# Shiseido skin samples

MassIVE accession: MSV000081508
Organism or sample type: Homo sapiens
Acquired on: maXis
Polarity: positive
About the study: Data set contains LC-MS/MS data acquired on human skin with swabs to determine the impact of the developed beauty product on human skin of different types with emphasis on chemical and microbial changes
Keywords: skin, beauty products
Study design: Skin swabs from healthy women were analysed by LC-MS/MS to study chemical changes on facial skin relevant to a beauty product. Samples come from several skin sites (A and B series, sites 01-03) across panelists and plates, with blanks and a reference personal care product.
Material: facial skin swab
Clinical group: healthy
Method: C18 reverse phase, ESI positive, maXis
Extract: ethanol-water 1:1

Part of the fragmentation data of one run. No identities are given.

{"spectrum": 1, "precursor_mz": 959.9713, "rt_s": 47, "Mz": [545.947, 649.749, 733.288, 754.644, 821.393, 851.559, 869.588, 907.621, 921.961, 959.967], "h": [10, 13, 7, 9, 8, 6, 7, 6, 5, 100]}

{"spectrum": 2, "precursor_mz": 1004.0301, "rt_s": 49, "Mz": [84.912, 778.580, 805.109, 910.785, 922.678, 943.990, 945.005, 945.984], "h": [10, 6, 6, 7, 5, 100, 10, 9]}

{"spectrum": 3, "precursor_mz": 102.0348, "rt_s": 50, "Mz": [84.975, 85.013, 88.020, 97.029], "h": [11, 16, 39, 100]}

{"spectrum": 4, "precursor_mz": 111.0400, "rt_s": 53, "Mz": [79.017, 85.034, 88.024, 91.024, 97.027, 100.033, 104.970], "h": [28, 7, 100, 17, 62, 26, 4]}

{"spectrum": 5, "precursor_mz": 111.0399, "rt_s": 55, "Mz": [79.018, 87.006, 88.024, 97.029, 99.019, 108.019], "h": [24, 36, 100, 84, 34, 24]}

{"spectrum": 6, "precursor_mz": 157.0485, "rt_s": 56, "Mz": [95.972, 111.960, 115.973, 125.001, 133.979, 138.985, 142.987, 143.983, 147.991, 157.049], "h": [19, 25, 9, 20, 26, 22, 30, 10, 32, 100]}

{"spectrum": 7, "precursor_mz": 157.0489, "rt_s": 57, "Mz": [115.965, 133.977, 157.047], "h": [18, 12, 100]}

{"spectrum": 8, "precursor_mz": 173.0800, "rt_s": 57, "Mz": [128.017, 131.097, 138.965, 148.976, 149.945, 153.970, 156.962, 173.079], "h": [7, 12, 15, 9, 10, 9, 7, 100]}

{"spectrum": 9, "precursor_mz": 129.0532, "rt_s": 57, "Mz": [102.092, 116.933, 129.053], "h": [17, 17, 100]}

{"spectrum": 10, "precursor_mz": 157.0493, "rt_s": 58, "Mz": [109.046, 138.992, 142.982, 157.050], "h": [18, 25, 22, 100]}

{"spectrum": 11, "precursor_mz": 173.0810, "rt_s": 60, "Mz": [99.082, 150.022, 173.078], "h": [9, 13, 100]}

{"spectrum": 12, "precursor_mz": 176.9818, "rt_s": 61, "Mz": [119.051, 141.958, 158.008, 159.966], "h": [87, 15, 100, 55]}

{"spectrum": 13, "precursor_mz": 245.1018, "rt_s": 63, "Mz": [173.067, 179.931, 185.042, 192.941, 209.927, 229.181, 245.103], "h": [15, 12, 15, 12, 13, 22, 100]}

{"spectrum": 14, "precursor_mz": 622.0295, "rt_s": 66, "Mz": [212.917, 246.929, 309.947, 331.960, 346.828, 393.971, 476.016, 517.854, 518.705, 622.032], "h": [11, 14, 14, 14, 14, 11, 11, 11, 16, 100]}

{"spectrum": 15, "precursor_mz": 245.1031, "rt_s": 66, "Mz": [241.497, 245.102], "h": [9, 100]}

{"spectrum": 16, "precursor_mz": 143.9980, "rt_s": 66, "Mz": [84.971, 99.004, 102.968, 124.951, 125.026, 126.959, 143.997], "h": [79, 47, 31, 50, 26, 8, 100]}

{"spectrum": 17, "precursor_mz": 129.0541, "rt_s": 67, "Mz": [107.131, 129.053], "h": [5, 100]}

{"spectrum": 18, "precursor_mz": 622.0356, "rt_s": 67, "Mz": [162.964, 182.968, 250.911, 392.824, 400.867, 415.968, 429.805, 530.770, 540.009, 622.035], "h": [10, 10, 9, 13, 9, 9, 8, 11, 16, 100]}

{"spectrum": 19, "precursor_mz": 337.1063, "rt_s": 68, "Mz": [174.988, 256.869, 311.196, 328.871, 332.020, 337.102], "h": [16, 16, 12, 18, 10, 100]}

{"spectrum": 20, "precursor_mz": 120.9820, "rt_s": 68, "Mz": [84.962, 90.524, 102.972, 108.535, 120.981], "h": [88, 14, 100, 25, 35]}

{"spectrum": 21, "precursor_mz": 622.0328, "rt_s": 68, "Mz": [224.984, 225.930, 288.934, 331.967, 411.394, 428.843, 458.861, 526.756, 592.099, 622.028], "h": [10, 11, 10, 10, 14, 14, 14, 12, 17, 100]}

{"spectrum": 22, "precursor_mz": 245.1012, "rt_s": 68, "Mz": [113.860, 151.087, 186.044, 198.955, 221.061, 222.966, 225.993, 245.103], "h": [5, 22, 16, 31, 24, 16, 18, 100]}

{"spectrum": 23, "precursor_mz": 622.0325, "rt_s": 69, "Mz": [290.938, 292.899, 303.292, 414.000, 455.999, 469.164, 534.513, 540.006, 544.329, 622.026], "h": [12, 10, 9, 10, 11, 10, 11, 20, 9, 100]}

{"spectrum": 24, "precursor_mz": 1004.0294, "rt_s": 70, "Mz": [258.967, 526.753, 706.701, 789.925, 858.896, 940.103, 943.992, 944.990, 945.117, 946.018], "h": [8, 6, 8, 9, 6, 11, 100, 26, 7, 6]}

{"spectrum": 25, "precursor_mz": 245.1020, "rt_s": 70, "Mz": [170.962, 199.955, 200.953, 204.022, 209.157, 227.939, 245.100], "h": [19, 23, 21, 19, 16, 17, 100]}

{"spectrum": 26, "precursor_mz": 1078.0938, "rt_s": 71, "Mz": [157.046, 157.084, 158.088, 633.336, 817.091, 928.629, 943.976, 1001.581], "h": [23, 100, 9, 10, 6, 9, 4, 4]}

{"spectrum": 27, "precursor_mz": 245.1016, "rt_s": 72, "Mz": [181.040, 185.044, 228.983, 245.100], "h": [13, 14, 12, 100]}

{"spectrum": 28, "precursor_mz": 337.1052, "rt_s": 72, "Mz": [216.929, 298.869, 303.907, 308.903, 337.107], "h": [25, 8, 15, 15, 100]}

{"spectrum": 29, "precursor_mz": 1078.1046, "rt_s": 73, "Mz": [157.046, 157.083, 841.700, 944.007, 1058.555], "h": [34, 100, 5, 12, 5]}

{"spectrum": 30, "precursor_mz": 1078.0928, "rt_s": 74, "Mz": [154.048, 157.048, 157.083, 158.051, 158.089, 815.740, 905.130, 943.983, 1009.492], "h": [8, 36, 100, 13, 9, 6, 13, 5, 7]}

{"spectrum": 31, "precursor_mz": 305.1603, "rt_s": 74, "Mz": [133.101, 167.993, 227.890, 282.887, 303.137, 303.224, 305.161], "h": [11, 2, 11, 14, 12, 10, 100]}

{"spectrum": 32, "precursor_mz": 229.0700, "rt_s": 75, "Mz": [192.966, 211.981, 229.070], "h": [13, 17, 100]}

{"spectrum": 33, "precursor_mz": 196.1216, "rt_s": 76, "Mz": [133.067, 133.086, 139.033, 151.095, 174.983, 176.982, 179.089, 188.974], "h": [18, 23, 15, 21, 19, 100, 29, 18]}

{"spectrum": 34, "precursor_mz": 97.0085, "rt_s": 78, "Mz": [78.995, 97.008], "h": [3, 100]}

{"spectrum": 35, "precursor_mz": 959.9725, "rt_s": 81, "Mz": [626.754, 677.971, 782.744, 794.635, 825.958, 838.750, 864.714, 948.475, 958.002, 959.969], "h": [15, 11, 9, 6, 10, 10, 12, 14, 6, 100]}

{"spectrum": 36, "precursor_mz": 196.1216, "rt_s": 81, "Mz": [112.011, 121.990, 136.049, 141.979, 158.967, 174.988, 176.981, 178.968, 179.086, 192.973], "h": [14, 17, 17, 14, 17, 23, 100, 25, 34, 15]}

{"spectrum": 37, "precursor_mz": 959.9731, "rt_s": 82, "Mz": [230.918, 395.847, 712.631, 749.619, 753.635, 854.107, 860.658, 867.150, 941.015, 959.963], "h": [5, 3, 7, 3, 7, 11, 2, 7, 3, 100]}

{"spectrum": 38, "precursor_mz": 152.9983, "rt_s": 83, "Mz": [106.992, 125.004, 125.051, 131.976, 136.074, 152.997], "h": [37, 52, 19, 15, 26, 100]}

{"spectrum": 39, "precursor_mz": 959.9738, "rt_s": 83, "Mz": [339.932, 721.183, 772.638, 794.659, 838.798, 852.914, 853.299, 873.315, 957.991, 959.961], "h": [11, 9, 15, 10, 6, 18, 11, 10, 12, 100]}

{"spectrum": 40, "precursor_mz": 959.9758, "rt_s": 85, "Mz": [467.802, 677.989, 696.585, 765.018, 766.656, 789.721, 902.028, 910.080, 958.028, 959.969], "h": [8, 9, 10, 12, 13, 12, 8, 15, 6, 100]}

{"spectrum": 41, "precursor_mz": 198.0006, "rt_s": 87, "Mz": [95.088, 142.955, 180.037, 180.948, 185.803, 192.978], "h": [69, 50, 17, 100, 16, 69]}

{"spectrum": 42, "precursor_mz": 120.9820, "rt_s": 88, "Mz": [79.018, 84.961, 102.970, 109.027, 120.984], "h": [20, 100, 58, 17, 40]}

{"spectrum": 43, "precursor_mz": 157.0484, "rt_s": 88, "Mz": [128.109, 138.993, 139.076, 157.049], "h": [38, 48, 22, 100]}

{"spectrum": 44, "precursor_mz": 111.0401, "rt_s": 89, "Mz": [79.017, 88.025, 97.026, 99.011, 100.033], "h": [29, 100, 57, 51, 46]}

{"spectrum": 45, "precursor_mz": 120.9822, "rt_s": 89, "Mz": [84.961, 85.077, 102.971, 104.969, 120.979], "h": [100, 10, 71, 25, 23]}

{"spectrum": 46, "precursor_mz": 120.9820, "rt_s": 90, "Mz": [82.934, 84.960, 102.969, 103.977, 120.982], "h": [14, 100, 44, 10, 61]}

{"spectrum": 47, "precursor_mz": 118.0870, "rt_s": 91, "Mz": [117.966, 118.086], "h": [36, 100]}

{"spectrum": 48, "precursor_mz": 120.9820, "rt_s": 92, "Mz": [79.018, 84.960, 100.034, 102.972, 120.982], "h": [15, 100, 19, 29, 42]}

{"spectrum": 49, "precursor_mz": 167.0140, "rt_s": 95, "Mz": [84.960, 88.954, 120.980, 124.086, 130.964, 138.990, 148.974, 149.945], "h": [28, 21, 38, 21, 45, 23, 100, 27]}

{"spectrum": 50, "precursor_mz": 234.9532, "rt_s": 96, "Mz": [169.125, 185.005, 198.937, 205.094, 215.245, 215.977, 216.199, 216.943, 219.016, 234.955], "h": [32, 25, 38, 35, 19, 26, 14, 24, 26, 100]}

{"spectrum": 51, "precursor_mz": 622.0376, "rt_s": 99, "Mz": [267.937, 274.930, 314.847, 439.346, 464.870, 477.999, 512.791, 539.999, 558.023, 622.034], "h": [11, 7, 9, 9, 10, 15, 8, 9, 7, 100]}

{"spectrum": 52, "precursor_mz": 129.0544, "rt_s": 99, "Mz": [110.034, 129.054], "h": [6, 100]}

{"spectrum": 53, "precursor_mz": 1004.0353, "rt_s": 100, "Mz": [194.134, 319.903, 773.278, 820.654, 856.055, 857.679, 922.990, 943.995, 944.873, 945.012], "h": [8, 6, 12, 6, 7, 10, 7, 100, 6, 11]}

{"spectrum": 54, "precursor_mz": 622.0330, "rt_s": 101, "Mz": [289.937, 359.856, 396.776, 433.734, 497.951, 508.829, 538.020, 540.017, 566.760, 622.027], "h": [14, 10, 14, 10, 8, 8, 8, 8, 8, 100]}

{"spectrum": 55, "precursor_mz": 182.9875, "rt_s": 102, "Mz": [97.968, 99.945, 123.043, 141.957, 142.123, 152.952, 159.971, 160.971, 166.957, 179.066], "h": [28, 23, 25, 23, 7, 13, 100, 9, 19, 5]}

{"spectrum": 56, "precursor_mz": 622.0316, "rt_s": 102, "Mz": [234.072, 309.949, 344.827, 369.372, 393.977, 400.865, 413.977, 497.777, 514.368, 622.033], "h": [13, 23, 15, 14, 13, 12, 21, 12, 13, 100]}

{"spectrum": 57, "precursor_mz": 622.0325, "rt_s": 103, "Mz": [287.942, 351.981, 439.405, 441.811, 446.860, 450.078, 494.020, 532.854, 539.998, 622.027], "h": [9, 8, 13, 8, 7, 10, 8, 8, 13, 100]}

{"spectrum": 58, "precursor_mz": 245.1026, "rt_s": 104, "Mz": [165.992, 217.978, 228.937, 239.232, 241.096, 245.102], "h": [12, 20, 16, 15, 21, 100]}

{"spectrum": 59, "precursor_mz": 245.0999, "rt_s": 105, "Mz": [117.217, 210.904, 245.101], "h": [4, 12, 100]}

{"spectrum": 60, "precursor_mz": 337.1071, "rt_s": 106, "Mz": [290.902, 293.117, 298.054, 302.894, 320.894, 326.883, 335.166, 337.108], "h": [18, 13, 17, 10, 14, 13, 22, 100]}

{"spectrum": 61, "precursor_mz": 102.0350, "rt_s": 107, "Mz": [84.958, 88.027, 90.522, 97.031, 98.833], "h": [28, 57, 5, 100, 10]}

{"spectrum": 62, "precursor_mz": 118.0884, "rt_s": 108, "Mz": [118.088], "h": [100]}

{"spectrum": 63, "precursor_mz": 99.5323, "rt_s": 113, "Mz": [79.016, 79.586, 79.801, 80.995, 89.503, 90.526, 99.531], "h": [29, 9, 3, 24, 7, 29, 100]}

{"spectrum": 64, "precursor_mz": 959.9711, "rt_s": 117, "Mz": [206.094, 406.832, 470.743, 630.238, 787.370, 855.203, 903.005, 923.112, 949.995, 959.965], "h": [9, 7, 7, 10, 14, 5, 6, 7, 9, 100]}

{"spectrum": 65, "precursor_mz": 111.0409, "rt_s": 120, "Mz": [74.946, 88.024], "h": [49, 100]}

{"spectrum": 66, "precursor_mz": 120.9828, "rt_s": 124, "Mz": [84.961, 85.098, 98.027, 102.014, 102.970, 120.984], "h": [100, 7, 38, 63, 81, 40]}

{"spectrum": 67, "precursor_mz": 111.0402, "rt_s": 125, "Mz": [87.004, 88.023, 97.029, 100.031, 108.018, 109.037], "h": [95, 86, 92, 100, 75, 85]}

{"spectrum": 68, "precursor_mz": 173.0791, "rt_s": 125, "Mz": [132.060, 133.979, 138.966, 142.984, 149.941, 156.975, 173.078], "h": [18, 14, 18, 44, 21, 17, 100]}

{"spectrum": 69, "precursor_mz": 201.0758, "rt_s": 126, "Mz": [95.939, 164.967, 169.942, 178.992, 182.163, 183.981, 184.983, 201.073], "h": [2, 5, 4, 8, 8, 7, 8, 100]}

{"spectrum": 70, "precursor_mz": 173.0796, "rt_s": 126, "Mz": [109.100, 133.980, 149.952, 156.100, 156.976, 173.079], "h": [15, 23, 24, 14, 41, 100]}

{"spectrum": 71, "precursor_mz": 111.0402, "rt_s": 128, "Mz": [79.017, 88.024, 91.034, 95.039, 100.037, 100.120], "h": [55, 83, 52, 57, 100, 6]}

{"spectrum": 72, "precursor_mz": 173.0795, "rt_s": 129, "Mz": [98.977, 133.932, 150.011, 156.977, 164.980, 170.937, 173.080], "h": [15, 16, 10, 10, 12, 20, 100]}

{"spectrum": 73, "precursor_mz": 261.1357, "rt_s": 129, "Mz": [167.155, 176.898, 200.923, 213.262, 213.932, 226.223, 227.082, 235.084, 251.923, 261.133], "h": [4, 11, 7, 2, 2, 6, 7, 8, 9, 100]}

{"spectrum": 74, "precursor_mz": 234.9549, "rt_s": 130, "Mz": [158.996, 163.034, 191.026, 208.980, 209.057, 216.945, 234.954], "h": [24, 21, 23, 14, 24, 21, 100]}

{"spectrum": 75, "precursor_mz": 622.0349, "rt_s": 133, "Mz": [248.977, 265.951, 289.946, 290.933, 351.976, 413.973, 446.838, 458.004, 506.838, 581.822], "h": [78, 76, 76, 76, 100, 67, 73, 93, 73, 69]}

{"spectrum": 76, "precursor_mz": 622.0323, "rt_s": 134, "Mz": [331.966, 356.941, 371.983, 374.808, 460.530, 514.825, 531.789, 542.260, 599.768, 622.028], "h": [15, 13, 12, 10, 11, 10, 15, 9, 12, 100]}

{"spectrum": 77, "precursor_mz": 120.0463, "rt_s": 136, "Mz": [84.959, 84.980, 90.940, 97.008, 97.035, 102.966], "h": [100, 12, 5, 25, 26, 13]}

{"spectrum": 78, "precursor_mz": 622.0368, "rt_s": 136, "Mz": [230.924, 320.870, 331.972, 392.298, 445.327, 455.979, 477.998, 523.317, 591.848, 622.030], "h": [20, 14, 24, 22, 16, 21, 38, 22, 15, 100]}

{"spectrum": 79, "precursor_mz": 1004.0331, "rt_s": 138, "Mz": [518.465, 785.399, 790.003, 858.616, 920.587, 922.050, 943.997, 944.070, 944.980, 945.998], "h": [8, 7, 7, 8, 9, 8, 100, 13, 23, 9]}

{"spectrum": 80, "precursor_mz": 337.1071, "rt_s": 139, "Mz": [204.885, 212.924, 239.091, 303.183, 307.067, 308.903, 334.978, 335.188, 335.232, 337.105], "h": [17, 8, 11, 9, 8, 20, 7, 9, 13, 100]}

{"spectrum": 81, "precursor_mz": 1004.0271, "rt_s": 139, "Mz": [473.283, 492.770, 622.037, 735.969, 758.385, 901.993, 922.008, 943.994, 945.003, 945.994], "h": [10, 18, 10, 10, 17, 16, 18, 100, 17, 14]}

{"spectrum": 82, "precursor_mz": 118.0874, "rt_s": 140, "Mz": [114.546, 118.087], "h": [5, 100]}

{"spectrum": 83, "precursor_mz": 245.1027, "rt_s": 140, "Mz": [170.958, 245.100], "h": [16, 100]}

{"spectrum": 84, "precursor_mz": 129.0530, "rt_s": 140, "Mz": [111.964, 129.055], "h": [19, 100]}

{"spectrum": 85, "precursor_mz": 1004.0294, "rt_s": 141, "Mz": [375.320, 529.015, 657.971, 700.660, 728.923, 742.701, 853.651, 943.995, 944.139, 944.996], "h": [11, 10, 9, 8, 6, 6, 14, 100, 9, 33]}

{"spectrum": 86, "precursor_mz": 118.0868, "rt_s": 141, "Mz": [102.056, 118.086], "h": [15, 100]}

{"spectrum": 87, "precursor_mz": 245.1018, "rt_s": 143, "Mz": [83.020, 235.874, 243.082, 245.101], "h": [13, 4, 9, 100]}

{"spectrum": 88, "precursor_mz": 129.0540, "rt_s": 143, "Mz": [98.509, 129.050], "h": [18, 100]}

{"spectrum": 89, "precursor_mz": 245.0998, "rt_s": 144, "Mz": [123.123, 137.056, 222.029, 245.101], "h": [14, 6, 15, 100]}

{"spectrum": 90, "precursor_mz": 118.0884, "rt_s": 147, "Mz": [100.022, 118.088], "h": [5, 100]}

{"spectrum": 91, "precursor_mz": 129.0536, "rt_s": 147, "Mz": [129.053, 129.314], "h": [100, 13]}

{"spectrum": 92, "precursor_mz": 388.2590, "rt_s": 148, "Mz": [133.088, 307.331, 338.881, 348.891, 368.090, 368.899, 370.888, 371.234, 371.888, 386.282], "h": [30, 33, 34, 29, 41, 31, 100, 29, 43, 30]}

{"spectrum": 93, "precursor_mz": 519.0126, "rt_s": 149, "Mz": [212.912, 321.943, 324.880, 404.494, 489.484, 498.474, 498.987, 499.018, 507.509, 509.999], "h": [31, 42, 35, 38, 43, 49, 35, 33, 100, 39]}

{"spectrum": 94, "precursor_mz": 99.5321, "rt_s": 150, "Mz": [88.025, 99.529], "h": [33, 100]}

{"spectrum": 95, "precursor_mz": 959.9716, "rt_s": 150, "Mz": [449.907, 544.761, 657.976, 767.656, 789.996, 860.281, 864.628, 949.994, 957.995, 959.964], "h": [6, 9, 7, 10, 7, 8, 9, 8, 14, 100]}

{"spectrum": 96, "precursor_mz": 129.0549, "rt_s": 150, "Mz": [92.942, 105.094, 118.009, 129.053], "h": [26, 4, 26, 100]}

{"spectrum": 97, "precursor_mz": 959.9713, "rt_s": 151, "Mz": [336.140, 508.018, 562.034, 618.252, 629.768, 676.238, 677.963, 743.684, 949.994, 959.969], "h": [11, 10, 8, 8, 17, 9, 8, 9, 11, 100]}

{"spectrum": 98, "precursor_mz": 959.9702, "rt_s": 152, "Mz": [657.959, 677.959, 685.050, 691.673, 747.180, 764.314, 822.976, 941.940, 944.602, 959.960], "h": [8, 13, 7, 7, 9, 9, 18, 9, 7, 100]}

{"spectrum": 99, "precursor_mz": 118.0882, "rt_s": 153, "Mz": [82.011, 82.988, 118.088], "h": [20, 17, 100]}

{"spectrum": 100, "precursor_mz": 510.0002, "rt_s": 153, "Mz": [248.915, 370.886, 404.991, 424.844, 434.854, 465.809, 486.809, 498.495, 507.507, 508.014], "h": [18, 20, 24, 18, 20, 24, 23, 61, 100, 22]}
